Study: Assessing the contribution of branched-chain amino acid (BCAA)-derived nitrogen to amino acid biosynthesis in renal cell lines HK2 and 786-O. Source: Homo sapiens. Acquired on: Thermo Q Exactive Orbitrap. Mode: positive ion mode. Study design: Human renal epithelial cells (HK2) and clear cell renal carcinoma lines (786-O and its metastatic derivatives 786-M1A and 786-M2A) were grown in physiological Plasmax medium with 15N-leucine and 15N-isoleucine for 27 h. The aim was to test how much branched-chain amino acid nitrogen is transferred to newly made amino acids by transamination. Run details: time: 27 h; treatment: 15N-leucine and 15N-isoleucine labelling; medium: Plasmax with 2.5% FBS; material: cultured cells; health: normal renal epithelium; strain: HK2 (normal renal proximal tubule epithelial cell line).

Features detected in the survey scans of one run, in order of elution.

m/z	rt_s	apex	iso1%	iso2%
275.102	814	9.6e4	-	-
194.117	815	5.3e5	-	-
664.605	815	1.7e5	-	-
297.915	815	8.5e4	-	-
88.075	817	8.0e5	-	-
98.984	817	7.8e5	-	-
111.066	818	1.1e6	-	-
141.050	818	1.5e5	-	-
432.067	818	8.6e4	-	-
147.080	818	8.5e4	-	-
315.157	819	1.6e5	-	-
405.198	819	9.7e4	-	-
712.218	820	2.0e5	-	-
248.090	820	9.6e4	-	-
138.068	822	5.2e5	-	-
172.132	822	1.2e5	-	-
302.146	822	1.1e5	-	-
88.050	822	9.9e4	-	-
408.367	822	9.1e4	-	-
261.120	823	1.1e6	-	-
156.076	823	4.7e5	-	-
284.196	823	1.5e5	-	-
158.096	823	1.5e5	-	-
344.226	823	1.3e5	-	-
129.127	823	1.2e5	-	-
89.059	823	1.0e5	-	-
239.931	823	8.8e4	-	-
715.469	824	3.7e5	143	-
399.143	824	2.0e5	-	-
166.064	824	1.1e5	-	-
237.910	824	1.1e5	-	-
316.187	824	1.1e5	-	-
430.070	824	9.3e4	-	-
715.635	825	5.5e5	-	-
94.065	825	4.4e5	-	-
264.158	825	1.6e5	-	-
140.021	825	1.2e5	-	-
217.949	825	1.2e5	-	-
715.886	827	4.8e5	-	-
93.056	827	4.7e5	-	-
137.082	827	3.9e5	-	-
101.059	827	1.9e5	-	-
151.032	827	1.6e5	-	-
137.094	827	1.5e5	-	-
142.122	827	1.5e5	-	-
262.123	827	1.5e5	-	-
152.128	827	1.3e5	-	-
157.097	827	1.2e5	-	-
137.041	827	1.1e5	-	-
706.079	828	3.4e5	-	-
712.075	829	7.2e5	-	-
716.053	829	5.3e5	-	-
717.380	829	2.4e5	-	-
388.226	829	2.4e5	-	-
185.128	831	8.9e5	30	-
110.060	831	5.5e5	-	-
90.091	831	3.2e5	-	-
92.048	831	2.6e5	-	-
660.666	831	2.3e5	-	-
348.027	831	2.2e5	-	-
332.278	831	1.2e5	-	-
424.100	832	3.7e5	-	-
88.075	833	8.9e5	-	-
621.315	833	5.7e5	101	-
618.694	833	4.9e5	-	-
298.186	833	3.9e5	-	-
119.060	833	2.2e5	-	-
94.065	834	1.1e6	-	-
93.056	834	7.5e5	-	-
502.000	834	6.6e5	-	-
250.037	836	3.3e5	-	-
621.065	836	3.1e5	-	-
91.988	836	8.8e4	-	-
622.189	837	4.5e5	-	-
98.984	838	8.8e5	-	-
357.248	838	4.1e5	-	-
484.974	838	3.9e5	-	-
617.819	838	3.9e5	-	-
106.028	838	3.4e5	-	-
179.128	838	2.8e5	-	-
78.033	838	2.7e5	-	-
715.553	839	7.3e5	79	-
711.932	839	5.2e5	-	-
619.193	839	3.5e5	-	-
193.143	839	3.3e5	-	-
133.076	839	2.7e5	-	-
137.057	841	8.3e5	-	-
715.720	841	6.9e5	47	-
621.815	841	4.6e5	-	-
716.137	841	4.3e5	-	-
191.163	841	2.9e5	-	-
88.112	841	2.6e5	-	-
220.181	841	2.4e5	-	-
122.081	841	2.3e5	-	-
547.969	841	9.3e4	-	-
137.061	842	8.2e5	-	-
158.096	842	1.8e5	-	-
598.066	843	3.0e5	-	-
332.278	843	2.2e5	-	-
277.094	843	2.1e5	-	-
711.501	843	1.9e5	-	-
183.077	844	5.8e5	-	-
715.970	844	5.5e5	-	-
570.997	844	1.5e5	-	-
319.897	844	1.4e5	-	-
132.076	846	6.0e5	-	-
102.127	846	4.5e5	-	-
717.137	846	2.1e5	-	-
707.506	846	1.7e5	-	-
711.356	846	1.3e5	-	-
118.086	846	1.3e5	-	-
130.049	846	1.2e5	-	-
215.023	846	1.2e5	-	-
138.058	846	1.2e5	-	-
81.044	846	9.1e4	-	-
139.049	847	1.8e5	-	-
220.169	847	1.5e5	-	-
146.081	847	1.1e5	-	-
380.335	847	1.0e5	-	-
660.818	848	2.5e5	-	-
212.083	848	1.6e5	-	-
127.086	848	1.4e5	-	-
120.065	848	1.2e5	-	-
133.097	849	1.1e6	-	-
137.116	849	4.2e5	-	-
618.071	849	2.2e5	-	-
170.096	849	1.4e5	-	-
262.123	849	1.3e5	-	-
257.148	849	1.2e5	-	-
165.113	849	1.1e5	-	-
160.096	849	9.1e4	-	-
716.052	851	2.7e5	-	-
707.078	851	1.6e5	-	-
302.146	851	1.1e5	-	-
111.055	851	9.5e4	-	-
275.257	852	1.3e5	-	-
105.953	852	1.3e5	-	-
157.097	852	1.0e5	-	-
260.010	852	9.4e4	-	-
97.039	852	9.0e4	-	-
243.157	853	3.4e5	-	-
116.107	853	1.2e5	-	-
134.081	853	1.1e5	-	-
618.944	855	2.2e5	-	-
158.173	855	1.6e5	-	-
114.127	855	1.0e5	-	-
468.388	855	9.3e4	-	-
512.414	855	9.1e4	-	-
716.219	856	1.8e5	-	-
166.097	856	1.4e5	-	-
335.156	856	1.1e5	-	-
711.789	856	9.7e4	-	-
413.264	856	9.5e4	-	-
350.325	856	9.1e4	-	-
98.984	857	7.8e5	-	-
115.086	857	7.6e5	-	-
239.148	857	1.5e5	-	-
183.974	857	1.0e5	-	-
212.062	857	9.8e4	-	-
237.169	857	9.6e4	-	-
171.137	857	9.4e4	-	-
134.094	858	4.5e5	-	-
621.191	858	2.1e5	-	-
198.185	858	1.3e5	-	-
104.107	858	1.2e5	-	-
132.101	858	1.0e5	-	-
246.180	858	9.3e4	-	-
168.122	858	9.2e4	-	-
341.879	858	8.9e4	-	-
611.182	860	1.2e5	-	-
125.090	860	8.6e4	-	-
255.096	861	3.5e5	-	-
117.067	861	1.5e5	-	-
716.304	861	8.7e4	-	-
116.083	862	9.5e4	-	-
164.929	864	3.4e5	-	-
621.815	865	1.8e5	-	-
284.888	865	1.5e5	-	-
217.949	865	1.5e5	-	-
526.429	865	1.3e5	-	-
306.869	865	1.2e5	-	-
354.283	865	1.1e5	-	-
189.134	866	1.9e5	-	-
712.003	866	9.9e4	-	-
88.050	869	1.0e5	-	-
205.143	870	4.1e5	-	-
483.990	870	2.5e5	-	-
715.636	870	1.6e5	-	-
164.136	870	1.1e5	-	-
154.086	870	1.0e5	-	-
297.915	870	9.7e4	-	-
233.149	870	8.9e4	-	-
170.139	870	8.9e4	-	-
235.153	870	8.6e4	-	-
137.066	871	1.7e5	-	-
125.107	871	1.6e5	-	-
174.112	871	8.9e4	-	-
112.050	873	4.6e5	-	-
175.143	873	2.1e5	-	-
139.049	873	1.7e5	-	-
